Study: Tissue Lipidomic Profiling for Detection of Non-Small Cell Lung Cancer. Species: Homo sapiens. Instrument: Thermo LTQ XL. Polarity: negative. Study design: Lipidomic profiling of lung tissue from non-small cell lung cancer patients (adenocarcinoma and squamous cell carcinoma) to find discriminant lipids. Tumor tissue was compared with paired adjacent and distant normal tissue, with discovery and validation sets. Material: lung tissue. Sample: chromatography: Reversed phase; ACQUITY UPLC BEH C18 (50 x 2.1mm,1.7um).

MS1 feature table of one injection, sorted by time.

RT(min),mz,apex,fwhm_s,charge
3.86,133.0127,3.8e5,48,-
3.86,803.4704,9.7e4,13,1
3.86,196.9831,8.7e4,184,-
3.86,560.4443,6.5e4,6,-
3.86,721.4843,5.0e4,25,-
3.86,407.3524,3.9e4,12,-
3.86,206.8496,3.5e4,30,-
3.86,648.9129,3.4e4,33,-
3.86,219.0145,3.3e4,41,-
3.86,179.8589,3.2e4,54,-
3.88,423.3261,9.3e4,52,-
3.88,178.8576,6.5e4,42,-
3.88,136.8901,5.8e4,32,-
3.88,140.0239,3.3e4,21,-
3.88,127.0385,2.9e4,7,-
3.88,124.0024,2.8e4,14,-
3.90,655.4207,1.2e5,9,1
3.90,844.5671,8.0e4,18,1
3.90,776.4976,7.8e4,9,-
3.90,212.8484,6.9e4,39,-
3.90,779.4720,5.5e4,7,-
3.90,381.2792,4.2e4,64,-
3.90,403.2633,3.7e4,47,-
3.90,136.0389,3.7e4,9,-
3.90,147.0185,2.8e4,23,-
3.90,145.0604,2.6e4,12,-
3.92,145.9981,5.1e5,7,-
3.92,869.4274,6.1e4,19,-
3.92,846.5833,5.0e4,43,-
3.92,210.8475,4.5e4,62,-
3.92,176.8576,4.4e4,61,-
3.92,616.4602,4.2e4,11,-
3.92,503.3497,4.0e4,8,-
3.92,111.0071,3.4e4,36,-
3.92,163.0499,3.3e4,6,-
3.92,223.1329,3.2e4,49,-
3.92,941.3818,3.1e4,8,-
3.92,948.3865,2.7e4,6,-
3.92,214.8503,2.7e4,12,-
3.94,872.5429,2.3e5,13,1
3.94,829.4864,1.4e5,16,-
3.94,837.4887,1.3e5,19,-
3.94,826.5590,1.0e5,18,1
3.94,180.8582,8.2e4,37,-
3.94,1154.6876,6.0e4,18,-
3.94,213.9883,4.3e4,59,-
3.94,182.8602,4.2e4,29,-
3.94,299.2583,3.8e4,13,-
3.94,199.0963,3.5e4,72,-
3.96,911.4617,1.1e5,19,2
3.96,488.3769,7.1e4,14,-
3.96,227.0200,5.9e4,77,-
3.96,945.3826,4.8e4,18,-
3.96,100.6147,4.7e4,15,-
3.96,664.4758,3.8e4,9,-
3.96,100.6129,3.7e4,14,-
3.96,150.9901,3.6e4,79,-
3.96,164.0339,3.3e4,7,-
3.98,574.4502,1.7e5,22,-
3.98,665.4386,8.4e4,13,1
3.98,502.3350,8.4e4,11,-
3.98,191.1065,6.0e4,49,-
3.98,177.8586,5.9e4,27,-
3.98,586.4596,5.8e4,9,-
3.98,230.0309,4.5e4,23,-
3.98,830.4334,4.1e4,15,2
3.98,209.8487,3.7e4,70,-
4.00,596.4886,6.3e4,8,-
4.00,180.0037,4.4e4,76,-
4.00,703.5384,3.8e4,8,-
4.00,192.3768,3.3e4,18,-
4.00,899.4596,3.0e4,6,-
4.02,731.5332,2.1e5,15,1
4.02,830.4941,1.6e5,19,-
4.02,931.5320,1.0e5,18,1
4.02,624.4602,9.5e4,19,1
4.02,1153.6844,7.8e4,16,-
4.02,238.8908,7.4e4,82,-
4.02,838.4913,7.0e4,21,-
4.02,947.3824,6.4e4,19,-
4.02,828.5745,4.8e4,11,-
4.02,279.2322,4.8e4,41,-
4.02,713.8880,4.3e4,19,-
4.02,1119.7133,4.0e4,8,-
4.02,227.1278,3.9e4,6,-
4.04,743.1382,3.9e5,9,1
4.04,678.4703,1.5e5,12,1
4.04,912.4636,7.4e4,11,-
4.04,870.5842,6.9e4,19,1
4.04,938.5906,6.1e4,9,-
4.04,870.4295,4.7e4,25,-
4.04,172.0966,3.2e4,19,-
4.04,140.0338,2.9e4,9,-
4.06,133.9980,5.4e5,6,-
4.06,652.4550,4.6e5,13,1
4.06,805.4852,2.3e5,21,-
4.06,715.4544,1.5e5,13,1
4.06,922.5590,8.2e4,11,1
4.06,769.5758,6.8e4,19,-
4.06,180.0301,6.1e4,149,-
